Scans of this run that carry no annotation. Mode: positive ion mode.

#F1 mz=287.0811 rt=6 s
177.0670 100 / 194.8970 6 / 270.2128 6 / 195.1027 6 / 194.9752 5 /
194.8646 5 / 120.0943 4 / 195.0222 4 / 194.8482 4 / 194.9281 4 /
195.1811 3 / 94.8889 3 / 194.9973 3 / 172.9351 3

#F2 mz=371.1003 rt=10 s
355.0691 100 / 341.1571 39 / 194.9184 21 / 195.0158 13 / 343.0570 12 /
194.9765 12 / 341.1072 10 / 353.2189 10 / 194.9943 10 / 195.0373 9 /
195.1169 9 / 341.2122 8 / 194.8865 8 / 341.2615 7

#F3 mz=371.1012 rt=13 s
355.0698 100 / 341.1114 38 / 194.8871 14 / 270.2152 13 / 194.9642 12 /
343.0732 12 / 194.8377 11 / 352.9327 10 / 120.0961 10 / 194.9868 9 /
195.0904 9 / 194.8563 8 / 195.0797 8 / 194.9432 8

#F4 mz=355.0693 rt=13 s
285.0095 100 / 341.1025 51 / 266.9982 45 / 194.9105 18 / 270.2182 18 /
195.0263 17 / 194.8719 17 / 343.0698 17 / 195.0514 16 / 194.9613 15 /
195.0725 14 / 120.0993 13 / 352.9384 13 / 195.1046 12

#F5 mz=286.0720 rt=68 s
177.0671 100 / 195.0833 12 / 194.9145 10 / 194.9891 9 / 195.0378 9 /
195.1629 9 / 195.2397 8 / 194.9385 7 / 194.9577 7 / 195.0198 7 /
143.0167 6 / 143.0291 6 / 168.0966 6 / 194.8906 5

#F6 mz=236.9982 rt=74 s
218.9872 100 / 132.9869 26 / 195.0848 11 / 195.1659 8 / 194.9333 7 /
194.9222 6 / 94.8878 6 / 120.0922 6 / 194.9937 6 / 195.0135 6 /
70.9210 5 / 194.9641 5 / 195.1405 5 / 172.9342 5

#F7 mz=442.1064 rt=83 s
285.0694 100 / 341.1061 39 / 309.0685 14 / 343.0528 13 / 194.9593 12 /
194.9021 12 / 195.1014 11 / 195.0204 11 / 352.9312 10 / 270.2149 10 /
321.9731 10 / 327.0812 10 / 194.9783 9 / 194.8465 9

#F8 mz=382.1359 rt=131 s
136.0614 100 / 341.1119 31 / 194.9771 10 / 195.0944 10 / 343.0539 9 /
195.0754 8 / 194.9391 8 / 195.0126 7 / 195.1739 7 / 348.9178 7 /
195.1548 7 / 194.8988 6 / 195.0494 6 / 195.1268 6

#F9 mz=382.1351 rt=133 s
136.0614 100 / 341.1302 38 / 194.9284 14 / 195.0101 14 / 343.0587 12 /
195.1375 10 / 194.8856 10 / 143.0260 10 / 195.0518 9 / 194.9599 9 /
168.0975 8 / 322.2709 8 / 195.2146 8 / 194.9884 7

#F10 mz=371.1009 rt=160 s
355.0693 100 / 341.1393 32 / 195.0723 16 / 270.2230 15 / 120.0996 15 /
194.9581 14 / 352.9448 14 / 194.8780 14 / 343.0538 13 / 194.9141 11 /
94.8929 11 / 195.0220 9 / 341.1967 9 / 195.1547 8

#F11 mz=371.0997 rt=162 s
355.0691 100 / 341.1251 35 / 343.0418 16 / 195.0763 15 / 194.9608 13 /
143.0081 13 / 194.8799 12 / 195.1550 11 / 194.9200 10 / 195.1069 9 /
322.2614 8 / 194.9832 8 / 195.0454 8 / 341.0837 8

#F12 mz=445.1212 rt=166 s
429.0886 100 / 341.1118 38 / 341.1629 18 / 341.0138 17 / 194.8886 16 /
343.0604 15 / 195.0459 15 / 194.9640 14 / 195.1254 13 / 270.2132 13 /
194.9359 10 / 194.8687 10 / 348.9178 9 / 341.2283 9

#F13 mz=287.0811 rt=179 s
177.0672 100 / 269.1489 10 / 194.9943 6 / 194.9623 6 / 241.1549 6 /
195.0418 6 / 195.1551 5 / 195.1066 5 / 70.9209 5 / 195.1852 5 /
195.0696 5 / 269.1119 5 / 172.9505 4 / 184.0416 4

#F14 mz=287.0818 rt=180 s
177.0672 100 / 184.0419 14 / 195.0169 9 / 194.9399 9 / 195.1395 7 /
195.1090 7 / 76.9129 7 / 194.9239 6 / 194.9866 6 / 70.9213 6 /
173.0525 6 / 195.1568 6 / 195.0757 5 / 143.0190 5

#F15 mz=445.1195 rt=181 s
429.0878 100 / 341.1255 39 / 195.1095 14 / 194.9630 13 / 195.0466 12 /
343.0430 12 / 195.1889 11 / 359.0316 9 / 120.1007 9 / 341.0171 8 /
352.9521 8 / 194.9963 8 / 195.1369 7 / 270.2391 7

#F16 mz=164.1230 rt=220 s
137.1120 100 / 136.1058 78 / 122.0268 44 / 146.0901 17 / 146.0268 16 /
134.0903 11 / 145.0839 11 / 133.0838 8 / 147.0969 4 / 122.0901 4 /
118.0318 3 / 120.0971 3 / 144.0771 3 / 135.0963 3

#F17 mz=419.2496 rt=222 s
210.1283 100 / 341.1384 25 / 192.0956 24 / 193.1016 10 / 195.0765 9 /
343.0446 8 / 195.0206 8 / 195.1372 8 / 194.9837 6 / 195.1181 6 /
195.2144 6 / 195.0968 6 / 195.2451 5 / 195.1811 5

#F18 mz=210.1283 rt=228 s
192.0950 100 / 193.1017 41 / 191.0887 23 / 195.1024 14 / 195.0439 12 /
195.1601 11 / 120.1029 11 / 195.0249 10 / 195.2388 9 / 168.0986 9 /
195.1904 8 / 94.8957 8 / 195.1213 7 / 195.0021 6

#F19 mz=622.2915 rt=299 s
446.1443 100 / 429.2325 84 / 341.1240 29 / 466.9409 16 / 195.1804 11 /
480.7324 10 / 474.9244 8 / 343.0644 8 / 195.0878 7 / 353.2231 7 /
195.1991 6 / 571.7928 6 / 270.2198 6 / 195.0128 6

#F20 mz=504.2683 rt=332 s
487.2377 100 / 441.2325 36 / 341.1623 28 / 466.9175 16 / 343.0430 11 /
279.1433 10 / 195.1462 10 / 352.9473 9 / 195.2136 9 / 270.2273 7 /
474.9259 6 / 480.3989 6 / 281.0533 6 / 409.3378 6

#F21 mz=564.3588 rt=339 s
547.3315 100 / 341.1735 37 / 466.9468 20 / 474.9349 11 / 195.0644 11 /
343.0612 11 / 195.1384 10 / 195.1658 10 / 195.2312 9 / 195.1833 8 /
352.9769 7 / 168.0993 7 / 348.9246 6 / 195.2021 6

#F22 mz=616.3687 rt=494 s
422.3262 100 / 440.3364 27 / 341.1590 14 / 571.6882 8 / 466.9056 7 /
194.9930 5 / 343.0315 4 / 270.2110 4 / 195.0309 4 / 195.0910 4 /
195.1515 4 / 352.9311 4 / 195.2324 3 / 373.2722 3

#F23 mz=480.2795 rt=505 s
445.2424 100 / 427.2312 40 / 287.2218 27 / 341.1954 23 / 269.2111 22 /
466.9230 14 / 409.2208 14 / 251.2008 8 / 195.0969 7 / 195.1756 7 /
474.9044 7 / 195.1268 6 / 343.0458 6 / 120.1002 6

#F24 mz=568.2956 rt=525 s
347.1697 100 / 551.2702 24 / 341.2057 19 / 466.9113 11 / 231.1236 9 /
195.0973 7 / 343.0389 6 / 195.0553 5 / 195.0802 5 / 195.2163 5 /
195.2269 4 / 195.1587 4 / 270.2169 4 / 474.9149 4

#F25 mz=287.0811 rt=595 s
177.0671 100 / 200.2580 12 / 195.1152 10 / 195.2089 10 / 195.0300 9 /
195.2278 9 / 195.0704 8 / 195.1428 7 / 143.0074 7 / 195.0508 7 /
195.0063 6 / 195.1745 5 / 235.1814 5 / 143.0264 5

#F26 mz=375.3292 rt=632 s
313.2370 100 / 341.2267 37 / 211.2050 22 / 343.0462 11 / 195.2145 10 /
195.0708 10 / 195.0960 9 / 195.0516 8 / 173.0671 8 / 348.8974 8 /
195.1246 8 / 195.1557 7 / 142.9159 7 / 341.1212 7

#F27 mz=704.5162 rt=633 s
687.4866 100 / 341.2151 45 / 672.3971 31 / 466.9441 24 / 571.7291 23 /
352.9581 14 / 270.2347 14 / 480.4096 13 / 195.0702 12 / 195.1473 12 /
343.0598 11 / 195.2358 10 / 195.0948 10 / 195.1339 10

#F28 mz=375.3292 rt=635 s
313.2367 100 / 341.2382 44 / 211.2041 19 / 270.1936 14 / 195.0619 14 /
352.9067 14 / 195.1223 13 / 195.1841 12 / 343.0515 12 / 195.0252 11 /
120.0871 11 / 195.0085 10 / 348.8886 8 / 195.1418 8

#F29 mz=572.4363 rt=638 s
555.4091 100 / 341.2278 34 / 466.9406 19 / 270.1977 12 / 343.0588 11 /
352.9118 11 / 474.8889 10 / 195.0762 9 / 409.2921 9 / 195.1356 9 /
195.1980 9 / 415.2521 8 / 195.0578 8 / 195.0392 8

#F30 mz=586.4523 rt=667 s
569.4242 100 / 341.1925 33 / 572.1090 24 / 466.9203 21 / 343.0440 14 /
195.0695 12 / 200.2556 12 / 195.1461 11 / 195.2337 10 / 195.2060 9 /
415.2531 9 / 195.0505 9 / 474.9283 8 / 341.2996 6

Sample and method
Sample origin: Homo sapiens
Acquired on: LTQ Orbitrap
Study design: Postprandial urine metabolomics in a randomized, single-blinded, two-arm trial of bilberry (Vaccinium myrtillus) and blueberry (Vaccinium corymbosum) supplements. Urine was collected at baseline and several times after intake to follow metabolite kinetics. The data were used to test feature-based molecular networking with nutrition-specific spectral libraries.
Material: urine
Time: 0 min
Method: positive ionization, DDA, LTQ Orbitrap
Treatment: blueberry (Vaccinium corymbosum) supplement
Study: FBMN Bilberry Blueberry Intervention Human Trial Urine
Repository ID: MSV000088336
